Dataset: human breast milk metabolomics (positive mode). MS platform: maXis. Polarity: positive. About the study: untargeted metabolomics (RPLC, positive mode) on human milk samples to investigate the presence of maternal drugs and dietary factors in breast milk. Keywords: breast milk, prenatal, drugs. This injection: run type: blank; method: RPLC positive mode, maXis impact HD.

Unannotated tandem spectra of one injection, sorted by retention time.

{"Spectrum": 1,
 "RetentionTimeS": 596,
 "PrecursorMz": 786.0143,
 "Mz": [786.013,762.509,733.495,707.426,594.302,533.319,515.332,497.288,463.010,399.275,399.244,367.175,353.800,352.804,345.227,321.861,303.823,287.192,284.812,261.167,255.154,245.070,244.964,243.949,235.134,231.134,226.955,215.181,203.126,200.118,199.145,167.010,157.122,145.084,99.081,87.044],
 "rel_int": [100,8,5,5,5,5,7,8,5,5,7,6,5,6,5,6,5,6,5,8,8,6,5,6,5,6,14,5,11,11,6,5,7,5,5,16]}

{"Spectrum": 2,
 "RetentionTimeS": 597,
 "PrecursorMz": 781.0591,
 "Mz": [777.525,702.488,676.474,649.421,591.382,533.320,510.878,506.677,475.291,445.158,417.253,415.232,373.242,319.211,288.948,284.820,283.142,263.180,262.173,261.171,255.164,233.173,226.951,215.151,203.127,200.120,181.950,166.128,157.122,155.108,146.985,117.090,115.074,107.972,88.045,87.045],
 "rel_int": [14,14,21,18,15,17,15,15,21,14,21,16,15,20,17,14,14,14,34,26,15,25,25,14,86,14,16,14,15,14,20,17,18,24,15,100]}

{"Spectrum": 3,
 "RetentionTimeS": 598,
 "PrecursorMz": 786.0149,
 "Mz": [786.015,765.494,763.110,763.009,762.502,650.418,647.402,611.178,591.375,481.800,475.280,344.872,342.780,341.190,329.200,324.886,261.167,258.170,245.008,229.149,215.167,204.134,203.128,201.132,200.120,196.021,184.893,184.070,175.954,158.967,158.073,145.116,145.089,132.982,88.047,87.044],
 "rel_int": [100,10,8,11,16,10,8,9,10,9,8,8,8,15,8,8,11,8,10,11,8,10,29,8,8,8,10,8,14,8,9,11,10,9,8,33]}

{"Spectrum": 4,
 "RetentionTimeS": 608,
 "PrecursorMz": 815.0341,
 "Mz": [815.036,800.592,793.538,765.491,707.468,591.377,561.040,548.734,476.288,458.271,418.246,417.247,360.205,341.196,339.160,329.770,319.213,313.210,279.181,261.168,258.161,243.943,229.143,216.920,216.063,204.133,203.129,200.118,177.016,164.916,145.085,117.089,99.080,97.067,88.049,87.044],
 "rel_int": [100,9,9,15,9,11,8,9,14,9,12,13,16,17,9,10,13,10,11,9,12,8,9,15,10,12,13,17,9,10,9,20,12,12,13,34]}

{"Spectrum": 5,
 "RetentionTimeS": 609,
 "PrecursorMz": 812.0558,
 "Mz": [809.531,792.043,791.541,765.494,742.050,707.456,706.446,651.425,592.376,591.482,566.865,533.364,476.285,417.240,389.267,360.212,343.221,298.968,259.914,243.945,243.092,216.929,203.130,202.928,200.122,199.033,161.079,161.023,158.972,145.084,142.006,139.079,117.093,115.078,97.962,87.046],
 "rel_int": [25,21,37,20,19,31,19,21,29,21,19,20,22,19,22,19,27,20,20,19,21,30,81,20,44,19,21,26,22,24,24,21,26,19,19,100]}

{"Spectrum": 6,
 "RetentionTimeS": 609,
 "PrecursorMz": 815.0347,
 "Mz": [815.039,805.318,735.006,733.494,707.514,705.427,649.413,636.689,591.364,533.324,483.354,475.285,417.242,413.918,370.382,352.836,350.909,346.884,341.202,333.967,319.214,311.182,305.990,287.700,271.118,243.955,226.952,217.940,213.013,204.158,203.131,182.898,171.110,118.972,115.075,87.046],
 "rel_int": [100,14,11,10,10,12,11,9,12,9,10,18,9,9,10,11,9,10,12,9,12,9,10,11,10,10,9,9,10,11,24,9,13,9,11,18]}

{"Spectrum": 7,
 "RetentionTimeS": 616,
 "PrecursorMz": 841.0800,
 "Mz": [814.540,707.454,690.450,591.370,573.378,533.332,475.294,429.283,418.258,417.245,399.265,383.243,362.926,361.077,341.194,319.208,315.189,261.171,233.176,229.142,226.951,206.937,205.037,204.132,203.130,202.122,175.957,175.132,157.128,155.111,149.102,145.086,117.090,116.080,99.077,87.045],
 "rel_int": [50,35,34,35,36,35,34,40,39,48,32,33,32,36,43,50,33,91,38,72,100,33,35,58,89,31,31,42,52,33,32,78,57,37,58,74]}

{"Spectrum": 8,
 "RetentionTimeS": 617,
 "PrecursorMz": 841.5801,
 "Mz": [824.555,821.040,806.589,723.551,707.453,649.404,591.359,538.322,431.983,429.289,424.975,418.245,370.949,360.201,298.979,293.222,285.211,284.949,261.168,233.178,229.145,214.131,203.131,200.122,198.070,175.132,173.116,158.964,145.090,117.089,101.096,90.977,87.046],
 "rel_int": [23,30,23,25,23,23,22,23,21,28,23,27,24,25,24,24,24,27,95,28,76,22,100,45,24,29,27,30,21,35,47,40,89]}

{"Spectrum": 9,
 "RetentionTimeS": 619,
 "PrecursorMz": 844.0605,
 "Mz": [844.053,823.539,766.513,707.469,690.439,649.417,592.364,583.234,559.953,458.287,418.241,374.752,374.241,373.241,356.032,354.975,345.231,345.201,279.175,278.061,261.166,249.214,233.169,226.952,225.115,216.920,215.150,204.132,203.130,200.122,173.121,163.002,157.129,148.981,118.095,87.046],
 "rel_int": [100,6,7,6,7,7,10,6,6,8,7,6,6,6,6,7,8,7,7,7,6,6,10,11,6,7,6,7,16,10,9,11,8,7,6,30]}

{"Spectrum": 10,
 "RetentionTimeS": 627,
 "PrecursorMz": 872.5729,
 "Mz": [872.576,870.141,866.211,850.574,821.516,765.497,576.866,533.331,532.296,457.260,429.277,418.248,408.869,393.048,377.252,344.965,319.213,258.166,255.160,229.142,226.955,216.926,203.131,200.119,197.112,175.954,175.154,173.123,170.956,161.016,157.126,148.944,145.088,132.989,88.051,87.042],
 "rel_int": [100,11,11,8,9,11,9,11,8,7,7,8,8,8,8,7,10,10,11,8,37,9,18,15,9,8,8,8,8,7,8,8,11,9,12,36]}

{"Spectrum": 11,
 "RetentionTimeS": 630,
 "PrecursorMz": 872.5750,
 "Mz": [872.575,870.402,870.091,864.317,823.547,707.437,691.165,591.371,533.340,475.295,457.275,452.954,430.924,412.306,399.234,369.889,346.943,345.234,319.218,315.966,298.996,258.164,231.110,229.144,215.170,203.131,200.119,162.998,158.967,157.120,148.982,145.087,133.088,101.102,88.050,87.046],
 "rel_int": [100,12,11,13,11,27,11,19,14,11,12,11,13,11,11,12,12,12,12,16,12,14,12,12,10,74,14,14,21,17,10,21,13,15,12,34]}

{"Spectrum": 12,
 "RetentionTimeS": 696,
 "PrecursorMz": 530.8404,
 "Mz": [529.334,507.851,494.315,485.270,467.363,453.894,441.370,395.200,394.094,329.167,283.089,262.172,260.999,259.131,258.197,258.031,257.118,226.952,206.992,203.075,184.977,181.969,165.098,162.011,161.019,160.963,158.965,158.086,133.088,123.043,121.062,118.970,109.089,107.966,90.976,60.055],
 "rel_int": [13,12,14,14,13,14,14,15,15,12,12,14,13,27,14,14,13,45,13,18,15,13,12,12,14,15,100,17,13,13,17,26,13,16,19,13]}

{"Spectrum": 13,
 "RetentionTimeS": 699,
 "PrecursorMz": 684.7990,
 "Mz": [654.431,614.983,559.355,533.324,530.358,457.279,443.280,423.266,397.031,356.216,343.221,303.041,301.214,294.943,291.213,275.175,255.158,251.129,242.923,226.954,216.923,206.151,191.024,177.010,175.035,174.998,158.968,148.982,100.083,90.976,87.043],
 "rel_int": [82,48,45,48,47,51,49,53,45,47,73,45,45,45,50,47,45,47,48,98,50,48,48,52,61,48,84,73,45,55,100]}

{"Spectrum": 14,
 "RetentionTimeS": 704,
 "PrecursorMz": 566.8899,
 "Mz": [564.373,497.407,433.251,429.173,400.294,374.233,365.100,352.001,345.194,335.025,334.811,332.005,331.317,314.181,311.337,310.317,309.327,303.010,268.301,267.047,255.104,227.950,226.952,222.981,221.000,217.081,202.984,177.016,175.006,171.102,162.998,161.018,158.965,132.987,107.967,90.976],
 "rel_int": [12,13,12,11,11,12,32,11,16,12,12,12,12,10,11,10,12,12,11,12,11,11,100,15,11,11,16,10,23,11,27,13,87,18,11,13]}

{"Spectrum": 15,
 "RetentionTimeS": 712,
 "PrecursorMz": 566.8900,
 "Mz": [564.652,564.395,521.437,499.334,415.294,400.277,345.196,343.217,339.189,315.181,300.313,284.293,281.299,267.038,245.114,243.942,242.284,233.077,231.007,230.132,228.963,226.953,198.994,194.186,194.081,186.114,184.978,181.999,177.016,163.001,161.014,158.964,107.970,93.069,91.983,90.977],
 "rel_int": [9,8,11,9,9,10,8,8,8,8,14,9,13,10,10,10,11,8,9,10,9,100,10,9,10,8,8,9,12,16,9,43,13,13,11,26]}

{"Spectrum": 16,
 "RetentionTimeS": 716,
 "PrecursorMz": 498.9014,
 "Mz": [497.285,496.405,455.356,455.317,451.209,443.268,430.183,411.241,366.114,365.107,325.166,323.162,287.157,283.089,272.091,268.122,262.163,250.087,230.986,229.003,226.953,214.014,206.991,188.091,162.995,161.020,158.965,155.106,148.980,145.098,144.985,135.002,123.123,107.070,90.978,80.946],
 "rel_int": [14,20,26,25,16,14,15,14,22,42,14,17,13,15,16,25,14,13,14,13,38,13,16,14,44,26,100,15,14,14,14,14,14,15,50,16]}

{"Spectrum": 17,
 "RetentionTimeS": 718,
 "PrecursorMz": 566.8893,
 "Mz": [564.391,497.365,496.842,472.244,343.220,312.291,293.133,284.292,283.272,272.993,271.095,267.042,257.102,243.945,235.144,227.953,226.953,213.015,206.054,205.043,197.016,191.030,181.942,181.088,180.994,177.013,169.101,164.009,162.998,161.021,159.122,158.964,133.074,126.975,120.994,90.978],
 "rel_int": [12,13,14,12,17,14,14,13,13,12,12,12,12,14,12,18,100,19,12,13,12,12,14,13,13,27,12,13,13,21,13,56,13,16,14,36]}

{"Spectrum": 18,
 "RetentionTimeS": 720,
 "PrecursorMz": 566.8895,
 "Mz": [565.328,519.336,515.350,429.264,403.020,392.379,367.160,362.940,362.134,346.210,343.220,298.973,296.991,284.029,283.289,282.283,281.166,273.149,267.045,255.231,255.060,230.986,229.068,229.008,226.953,206.994,196.983,193.010,183.210,179.031,162.996,161.019,158.964,156.985,140.980,90.976],
 "rel_int": [9,10,11,8,8,9,8,19,9,9,11,11,10,8,8,8,8,8,9,8,8,11,8,9,100,8,9,8,8,8,15,8,54,8,7,19]}

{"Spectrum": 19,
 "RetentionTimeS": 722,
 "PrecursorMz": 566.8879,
 "Mz": [565.317,564.370,483.217,482.929,433.341,399.283,365.109,360.211,357.022,349.082,309.321,304.083,301.144,296.159,294.931,284.292,283.058,282.281,263.061,259.091,257.143,226.952,226.063,219.006,217.078,189.013,184.074,177.007,162.998,158.999,158.964,134.025,132.985,107.967,99.085,90.976],
 "rel_int": [8,8,9,8,9,10,9,7,8,9,8,9,8,7,11,15,8,8,10,7,7,100,7,9,9,9,8,7,11,8,51,7,10,13,8,24]}

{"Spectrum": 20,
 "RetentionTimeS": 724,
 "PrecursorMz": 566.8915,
 "Mz": [565.378,564.336,373.253,373.215,367.233,366.114,365.231,362.928,359.220,311.295,295.032,284.297,282.282,274.921,273.181,228.957,227.952,227.021,226.982,226.953,226.043,213.013,210.083,177.019,172.096,162.997,162.009,159.042,158.966,154.994,138.979,133.988,123.043,107.967,90.978,89.068],
 "rel_int": [17,11,11,11,9,9,10,14,16,18,11,11,14,11,10,12,10,16,9,100,10,10,10,20,11,25,10,11,39,12,10,10,11,12,33,14]}

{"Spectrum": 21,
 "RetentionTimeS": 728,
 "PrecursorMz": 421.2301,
 "Mz": [419.258,353.237,351.185,321.150,289.209,287.159,285.050,253.051,249.001,241.005,238.988,227.025,226.953,221.056,217.085,217.041,216.965,216.836,213.017,191.102,186.112,184.972,179.066,173.050,172.096,164.080,161.025,158.078,149.988,148.984,146.998,144.044,116.857,107.090,100.077,90.978],
 "rel_int": [28,13,14,26,17,16,15,14,14,16,13,17,30,14,19,15,24,15,24,18,25,17,17,14,19,14,16,15,18,100,15,20,18,18,21,14]}

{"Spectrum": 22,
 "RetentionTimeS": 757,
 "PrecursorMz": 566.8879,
 "Mz": [497.396,434.179,346.995,345.142,329.233,329.204,312.321,311.293,298.031,297.102,294.039,291.115,284.960,283.262,280.996,259.988,255.063,238.140,235.025,233.993,231.028,226.952,219.104,218.090,208.958,184.890,177.010,162.998,161.020,160.968,158.965,153.166,148.983,140.973,107.965,90.979],
 "rel_int": [9,9,10,9,10,9,9,16,10,12,10,9,9,9,11,11,12,10,11,13,13,100,10,12,9,10,9,23,10,12,58,9,28,11,14,33]}

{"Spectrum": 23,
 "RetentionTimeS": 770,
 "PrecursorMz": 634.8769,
 "Mz": [632.417,631.448,601.611,518.973,514.260,459.277,429.100,364.952,335.044,317.230,313.192,298.972,296.989,289.098,285.006,275.123,275.084,267.044,243.938,230.988,228.968,227.955,227.004,226.952,203.067,197.042,195.961,190.970,171.998,162.995,161.022,159.966,158.964,148.981,99.044,65.961],
 "rel_int": [13,10,9,11,11,9,9,9,12,9,9,18,11,10,13,9,10,10,16,17,9,9,13,100,10,14,10,10,9,15,24,9,69,20,11,12]}

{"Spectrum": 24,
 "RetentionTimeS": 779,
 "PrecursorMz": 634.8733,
 "Mz": [632.401,588.371,520.969,471.137,467.271,461.287,415.013,411.324,400.953,373.221,373.191,367.098,341.098,339.115,311.297,294.951,294.939,294.888,274.983,269.013,267.051,265.047,256.149,237.977,236.141,226.951,226.856,199.993,184.887,179.074,168.019,162.999,158.962,158.899,108.918,90.976],
 "rel_int": [14,11,10,10,10,10,10,9,9,13,11,10,14,11,13,19,11,10,22,10,11,9,11,10,11,100,10,12,10,13,13,11,25,12,13,11]}

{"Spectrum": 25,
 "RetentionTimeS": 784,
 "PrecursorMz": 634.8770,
 "Mz": [632.423,632.411,631.400,554.843,532.270,502.089,429.232,385.168,365.141,365.115,361.163,345.173,343.221,319.052,309.103,298.066,295.019,290.045,289.027,288.240,271.138,250.151,245.006,231.098,227.954,226.988,226.954,206.980,191.999,189.019,175.957,162.997,158.965,148.983,107.969,90.978],
 "rel_int": [11,11,18,10,9,10,9,13,9,13,10,9,20,10,10,9,16,10,12,11,9,9,13,11,13,11,100,11,11,10,9,9,47,19,16,21]}

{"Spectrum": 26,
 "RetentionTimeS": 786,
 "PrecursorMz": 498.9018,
 "Mz": [497.388,431.392,385.960,365.105,364.002,363.202,351.132,343.228,295.159,295.019,288.989,265.100,232.963,231.110,230.986,229.094,227.957,226.952,210.103,206.052,191.027,186.115,184.976,184.890,172.982,163.033,162.996,161.020,160.970,158.965,155.036,148.988,135.023,135.007,90.978,73.086],
 "rel_int": [12,12,11,35,14,11,12,11,11,11,12,12,11,11,20,11,11,75,11,13,14,11,13,12,16,12,24,15,15,100,12,13,16,12,37,13]}

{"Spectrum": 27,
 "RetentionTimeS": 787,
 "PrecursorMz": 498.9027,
 "Mz": [497.388,497.355,497.251,496.320,455.319,371.168,365.108,348.219,344.233,343.223,328.235,295.149,285.194,281.003,280.963,267.049,256.141,251.148,233.191,230.981,230.247,229.082,226.954,205.083,202.959,193.011,184.983,176.974,172.107,162.999,161.021,158.964,148.988,143.089,135.002,90.976],
 "rel_int": [13,13,11,12,11,11,35,10,13,15,10,10,10,15,12,11,11,11,11,11,12,17,85,13,12,11,11,11,10,20,25,100,15,13,12,29]}

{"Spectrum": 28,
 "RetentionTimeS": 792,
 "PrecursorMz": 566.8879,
 "Mz": [565.350,564.628,564.321,521.577,501.406,437.103,407.315,369.215,365.105,362.919,349.201,343.219,335.210,322.075,299.309,297.118,275.086,268.056,267.080,229.008,228.115,227.956,226.951,213.008,205.082,203.023,193.081,184.974,177.015,163.000,161.018,158.965,125.922,97.053,92.065,90.976],
 "rel_int": [15,10,10,10,9,9,11,11,23,17,11,17,10,11,10,10,11,11,11,11,9,10,100,9,10,11,10,10,12,16,11,74,11,9,12,12]}

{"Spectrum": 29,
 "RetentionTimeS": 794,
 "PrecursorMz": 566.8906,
 "Mz": [565.369,563.440,563.365,384.903,343.228,330.334,327.180,319.016,312.323,310.160,299.216,298.972,296.996,290.899,284.178,245.077,243.952,230.984,228.953,227.957,227.024,226.954,221.012,193.019,175.007,172.095,161.022,160.971,158.965,153.124,149.090,148.010,123.087,119.085,90.976,63.920],
 "rel_int": [15,13,11,12,17,14,11,12,17,11,13,17,22,11,11,11,30,11,11,32,12,100,11,11,12,13,14,12,99,12,14,12,15,15,40,11]}

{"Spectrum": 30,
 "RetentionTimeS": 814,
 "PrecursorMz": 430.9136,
 "Mz": [429.297,428.306,383.140,366.129,365.103,361.165,319.124,298.967,293.000,264.090,238.158,231.097,229.083,227.018,226.985,226.954,213.015,203.066,185.017,182.892,181.096,176.970,175.956,163.000,162.023,158.964,144.110,133.981,121.033,107.966,90.977,90.923,81.067,74.051,70.087,65.998],
 "rel_int": [16,11,10,11,16,9,10,9,10,10,11,11,24,11,11,49,9,10,11,10,11,20,12,14,13,100,12,11,12,10,56,9,12,12,12,14]}
